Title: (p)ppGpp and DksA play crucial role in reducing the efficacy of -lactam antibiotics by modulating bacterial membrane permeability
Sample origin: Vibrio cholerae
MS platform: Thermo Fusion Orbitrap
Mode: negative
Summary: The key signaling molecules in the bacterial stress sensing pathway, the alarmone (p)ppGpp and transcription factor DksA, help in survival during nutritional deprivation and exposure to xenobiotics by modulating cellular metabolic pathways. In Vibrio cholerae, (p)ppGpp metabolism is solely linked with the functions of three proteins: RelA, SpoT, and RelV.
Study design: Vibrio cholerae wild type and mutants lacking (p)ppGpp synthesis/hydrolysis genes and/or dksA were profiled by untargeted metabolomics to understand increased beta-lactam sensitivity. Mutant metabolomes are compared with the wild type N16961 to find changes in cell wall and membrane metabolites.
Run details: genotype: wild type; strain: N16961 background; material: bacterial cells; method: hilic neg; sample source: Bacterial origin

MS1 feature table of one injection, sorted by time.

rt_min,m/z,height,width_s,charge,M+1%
4.31,762.452,5.0e3,21,-,-
4.34,394.905,1.6e4,23,-,-
4.34,303.002,1.1e4,18,-,-
4.34,702.496,6.7e3,50,-,-
4.34,632.558,6.4e3,51,-,-
4.34,706.490,5.9e3,16,-,-
4.34,285.783,5.9e3,25,-,-
4.34,686.522,5.5e3,32,-,-
4.34,616.584,5.5e3,14,-,-
4.34,366.770,5.4e3,16,-,-
4.34,226.996,5.1e3,11,-,-
4.37,318.976,5.2e4,23,-,-
4.37,392.909,1.9e4,19,-,-
4.37,243.062,1.7e4,28,-,-
4.37,115.921,1.2e4,78,-,-
4.37,542.771,1.0e4,18,-,-
4.37,144.045,8.7e3,163,-,-
4.37,616.704,6.6e3,11,-,-
4.37,187.025,6.3e3,21,-,-
4.37,376.935,5.7e3,16,-,-
4.40,201.968,3.5e4,9,-,-
4.40,132.030,1.6e4,11,-,-
4.40,247.047,1.3e4,21,-,-
4.40,173.082,1.1e4,21,-,-
4.40,540.774,6.9e3,12,-,-
4.40,227.961,6.9e3,7,-,-
4.40,118.969,6.3e3,43,-,-
4.40,104.954,5.5e3,35,-,-
4.40,283.786,5.2e3,43,-,-
4.43,349.125,2.0e4,9,-,-
4.43,185.994,1.5e4,7,-,-
4.43,189.040,1.1e4,30,-,-
4.43,466.841,9.7e3,19,-,-
4.43,308.099,9.2e3,7,-,-
4.43,277.015,7.3e3,37,-,-
4.43,136.893,6.4e3,50,-,-
4.43,127.015,6.2e3,37,-,-
4.43,135.031,6.2e3,19,-,-
4.43,160.911,6.0e3,50,-,-
4.43,509.578,5.1e3,18,-,-
4.46,217.119,1.4e4,14,-,-
4.46,165.022,9.9e3,34,-,-
4.46,300.086,8.4e3,35,-,-
4.46,168.858,7.2e3,75,-,-
4.46,692.378,6.9e3,21,-,-
4.46,689.496,5.3e3,46,-,-
4.48,120.928,1.9e4,112,-,-
4.48,248.033,1.8e4,25,-,-
4.48,130.957,9.6e3,154,-,-
4.48,363.120,9.5e3,19,-,-
4.48,614.273,7.4e3,19,2,95
4.48,222.030,6.7e3,34,-,-
4.48,276.825,6.3e3,82,-,-
4.51,118.931,5.4e4,131,-,-
4.51,135.030,1.8e4,32,-,-
4.51,649.714,1.3e4,12,2,57
4.51,140.986,8.3e3,170,-,-
4.51,439.979,7.3e3,28,-,-
4.51,390.082,5.5e3,16,-,-
4.51,213.150,5.2e3,11,-,-
4.51,428.106,5.1e3,12,-,-
4.54,147.045,3.0e4,27,-,-
4.54,238.004,2.3e4,32,-,-
4.54,262.049,1.9e4,27,-,-
4.54,227.140,1.9e4,34,-,-
4.54,284.089,1.0e4,37,-,-
4.54,240.002,9.2e3,23,-,-
4.54,300.009,7.3e3,37,-,-
4.54,118.041,6.8e3,91,-,-
4.54,560.487,6.6e3,16,-,-
4.54,326.110,6.4e3,35,-,-
4.54,95.025,5.6e3,37,-,-
4.54,348.925,5.5e3,68,-,-
4.54,200.174,5.3e3,37,-,-
4.57,358.014,1.6e4,32,-,-
4.57,431.947,1.1e4,30,-,-
4.57,581.809,8.5e3,28,-,-
4.57,634.420,7.9e3,19,-,-
4.57,354.106,7.5e3,37,-,-
4.57,686.387,7.3e3,16,-,-
4.57,628.427,6.5e3,18,-,-
4.57,543.853,6.2e3,34,-,-
4.57,175.061,6.2e3,53,-,-
4.57,489.906,5.9e3,12,-,-
4.57,388.658,5.5e3,19,-,-
4.57,675.745,5.4e3,9,-,-
4.57,100.040,5.4e3,19,-,-
4.57,147.030,5.3e3,16,-,-
4.57,219.845,5.1e3,14,-,-
4.60,220.083,4.0e4,41,1,14
4.60,127.040,2.9e4,16,-,-
4.60,118.918,2.8e4,144,-,-
4.60,113.024,1.8e4,41,-,-
4.60,206.017,1.7e4,19,-,-
4.60,351.177,1.1e4,14,-,-
4.60,212.090,9.5e3,43,-,-
4.60,579.812,8.5e3,28,-,-
4.60,310.151,7.4e3,12,-,-
4.60,180.059,6.9e3,30,-,-
4.60,185.082,5.6e3,12,-,-
4.60,211.134,5.6e3,25,-,-
4.63,283.069,5.7e4,11,-,-
4.63,214.049,4.2e4,34,-,-
4.63,266.088,2.1e4,32,-,-
4.63,503.882,1.5e4,32,-,-
4.63,188.046,1.4e4,32,-,-
4.63,604.154,6.1e3,9,-,-
4.63,135.050,5.9e3,94,-,-
4.63,114.934,5.3e3,39,-,-
4.63,357.719,5.3e3,30,-,-
4.66,204.020,4.8e4,30,-,-
4.66,228.064,4.5e4,25,-,-
4.66,280.104,3.2e4,35,-,-
4.66,198.075,1.0e4,28,-,-
4.66,340.043,8.2e3,30,-,-
4.66,313.079,7.0e3,9,-,-
4.66,280.812,6.8e3,30,-,-
4.66,302.007,6.8e3,43,-,-
4.66,338.019,6.7e3,27,-,-
4.66,451.950,5.7e3,23,-,-
4.66,487.908,5.5e3,23,-,-
4.69,356.017,4.4e4,32,-,-
4.69,242.052,1.7e4,34,-,-
4.69,203.087,9.6e3,12,-,-
4.69,131.084,8.7e3,37,-,-
4.69,406.950,6.6e3,83,-,-
4.69,254.968,5.2e3,32,-,-
4.69,714.509,5.1e3,51,-,-
4.72,143.035,1.2e4,34,-,-
4.72,526.636,1.2e4,25,-,-
4.72,380.768,8.5e3,12,-,-
4.72,117.003,8.2e3,22,-,-
4.72,160.061,8.1e3,25,-,-
4.72,359.716,7.2e3,62,-,-
4.72,136.997,5.3e3,12,-,-
4.75,228.908,3.8e4,11,-,-
4.75,257.028,3.4e4,9,-,-
4.75,304.838,2.1e4,12,-,-
4.75,192.949,2.0e4,12,-,-
4.75,452.703,1.6e4,12,-,-
4.75,201.997,1.5e4,14,-,-
4.75,340.814,1.5e4,14,-,-
4.75,230.905,1.3e4,9,-,-
4.75,474.044,1.2e4,16,-,-
4.75,264.885,1.0e4,11,-,-
4.75,528.633,9.6e3,12,-,-
4.75,436.729,9.3e3,16,-,-
4.75,288.864,8.8e3,12,-,-
4.75,266.882,8.8e3,9,-,-
4.75,176.975,8.8e3,22,-,-
4.75,281.855,8.8e3,9,-,-
4.75,360.799,8.6e3,16,-,-
4.75,414.747,5.7e3,7,-,-
4.78,174.978,3.1e4,12,-,-
4.78,277.861,2.8e4,11,-,-
4.78,302.841,2.7e4,11,-,-
4.78,366.046,2.6e4,32,-,-
4.78,279.858,2.3e4,14,-,-
4.78,297.083,2.2e4,11,-,-
4.78,400.111,2.1e4,16,-,-
4.78,161.045,1.9e4,34,-,-
4.78,217.971,1.7e4,12,-,-
4.78,378.770,1.6e4,12,-,-
4.78,238.937,1.6e4,11,-,-
4.78,376.773,1.5e4,14,-,-
4.78,338.817,1.4e4,14,-,-
4.78,454.700,1.4e4,11,-,-
4.78,286.867,1.3e4,11,-,-
4.78,450.706,1.1e4,14,-,-
4.78,216.945,1.1e4,16,-,-
4.78,362.796,1.1e4,14,-,-
4.78,212.934,1.0e4,14,-,-
4.78,235.919,9.6e3,25,-,-
4.78,547.976,9.6e3,11,-,-
4.78,438.067,9.5e3,12,-,-
4.78,510.662,8.2e3,30,-,-
4.78,338.953,7.8e3,7,-,-
4.78,241.884,7.4e3,12,-,-
4.78,524.638,5.8e3,9,-,-
4.81,224.166,8.4e3,92,-,-
4.81,584.594,5.8e3,11,-,-
4.81,225.062,5.6e3,19,-,-
4.84,134.865,5.3e4,7,-,-
4.84,184.831,3.6e4,57,-,-
4.84,244.083,3.6e4,7,-,-
4.84,267.074,3.6e4,7,-,-
4.84,134.866,3.3e4,7,-,-
4.84,345.080,3.0e4,14,-,-
4.84,556.492,2.5e4,29,-,-
4.84,558.489,2.4e4,7,-,-
4.84,465.926,2.3e4,32,-,-
4.84,150.042,2.0e4,34,-,-
4.84,161.842,2.0e4,18,-,-
4.84,110.900,1.9e4,82,-,-
4.84,412.091,1.8e4,16,-,-
4.84,464.588,1.8e4,21,-,-
4.84,704.357,1.5e4,30,-,-
4.84,112.897,1.4e4,75,-,-
4.84,486.554,1.4e4,23,-,-
4.84,149.045,1.3e4,18,-,-
